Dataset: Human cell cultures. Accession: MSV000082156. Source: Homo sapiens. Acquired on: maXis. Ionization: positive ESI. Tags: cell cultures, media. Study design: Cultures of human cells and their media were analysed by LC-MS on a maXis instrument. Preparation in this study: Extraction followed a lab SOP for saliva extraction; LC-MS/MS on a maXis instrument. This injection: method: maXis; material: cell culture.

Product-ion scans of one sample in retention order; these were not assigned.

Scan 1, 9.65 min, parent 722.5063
[
- 663.450 (1.000)
- 685.433 (0.811)
- 495.264 (0.628)
- 551.333 (0.331)
- 607.389 (0.321)
- 664.456 (0.305)
- 439.206 (0.268)
- 608.396 (0.260)
- 383.137 (0.140)
- 665.458 (0.130)
]

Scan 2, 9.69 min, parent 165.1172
[
- 124.074 (1.000)
- 107.062 (0.451)
- 83.061 (0.446)
]

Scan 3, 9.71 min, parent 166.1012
[
- 124.086 (1.000)
- 120.089 (0.364)
- 139.123 (0.336)
- 118.955 (0.322)
- 124.940 (0.129)
- 148.085 (0.111)
]

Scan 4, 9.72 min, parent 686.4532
[
- 369.347 (1.000)
- 683.953 (0.655)
- 379.168 (0.601)
- 225.057 (0.574)
- 201.164 (0.561)
- 180.183 (0.527)
- 301.209 (0.513)
- 431.093 (0.500)
- 467.276 (0.487)
- 537.542 (0.439)
]

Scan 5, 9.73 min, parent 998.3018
[
- 371.102 (1.000)
- 355.069 (0.805)
- 445.116 (0.607)
- 286.012 (0.384)
- 429.085 (0.364)
- 285.007 (0.305)
- 299.059 (0.266)
- 360.019 (0.260)
- 223.067 (0.231)
- 359.028 (0.229)
]

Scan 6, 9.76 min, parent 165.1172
[
- 120.083 (1.000)
- 125.072 (0.763)
- 148.077 (0.730)
- 106.066 (0.566)
]

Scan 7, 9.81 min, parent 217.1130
[
- 157.079 (1.000)
- 173.996 (0.949)
- 171.943 (0.833)
- 193.956 (0.602)
]

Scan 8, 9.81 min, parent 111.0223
[
- 90.511 (1.000)
]

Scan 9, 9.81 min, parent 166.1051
[
- 124.086 (1.000)
- 120.079 (0.849)
- 80.949 (0.767)
]

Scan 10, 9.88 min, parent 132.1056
[
- 132.103 (1.000)
- 86.099 (0.969)
- 108.516 (0.200)
- 99.515 (0.151)
- 86.300 (0.035)
- 86.758 (0.033)
]

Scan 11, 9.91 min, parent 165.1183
[
- 121.078 (1.000)
- 124.086 (0.798)
- 149.089 (0.728)
- 82.062 (0.658)
- 107.064 (0.658)
- 83.059 (0.649)
- 108.066 (0.509)
- 118.958 (0.395)
]

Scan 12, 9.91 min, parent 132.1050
[
- 132.101 (1.000)
- 86.097 (0.430)
- 111.021 (0.156)
- 117.963 (0.149)
]

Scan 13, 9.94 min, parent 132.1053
[
- 132.103 (1.000)
- 86.097 (0.352)
- 112.024 (0.225)
]

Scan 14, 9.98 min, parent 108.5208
[
- 98.012 (1.000)
- 100.014 (0.635)
- 87.005 (0.601)
- 88.006 (0.449)
- 106.018 (0.374)
- 91.009 (0.292)
- 79.002 (0.287)
- 92.951 (0.256)
- 89.006 (0.228)
- 97.012 (0.197)
]

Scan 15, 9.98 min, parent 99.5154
[
- 98.007 (1.000)
- 97.011 (0.704)
- 88.006 (0.590)
- 89.002 (0.413)
- 96.011 (0.390)
- 80.003 (0.381)
- 79.022 (0.375)
]

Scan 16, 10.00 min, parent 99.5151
[
- 96.013 (1.000)
- 87.008 (0.689)
- 90.015 (0.605)
- 98.012 (0.423)
- 88.026 (0.411)
- 79.997 (0.319)
- 97.009 (0.303)
- 92.953 (0.282)
]

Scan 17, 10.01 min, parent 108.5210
[
- 98.015 (1.000)
- 96.013 (0.908)
- 87.005 (0.884)
- 90.951 (0.538)
- 91.002 (0.191)
]

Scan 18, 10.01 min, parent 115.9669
[
- 115.965 (1.000)
- 97.956 (0.097)
- 92.946 (0.093)
]

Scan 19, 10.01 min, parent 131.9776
[
- 113.964 (1.000)
- 131.977 (0.703)
- 114.962 (0.111)
- 111.021 (0.069)
- 82.051 (0.058)
- 115.968 (0.052)
- 101.008 (0.049)
]
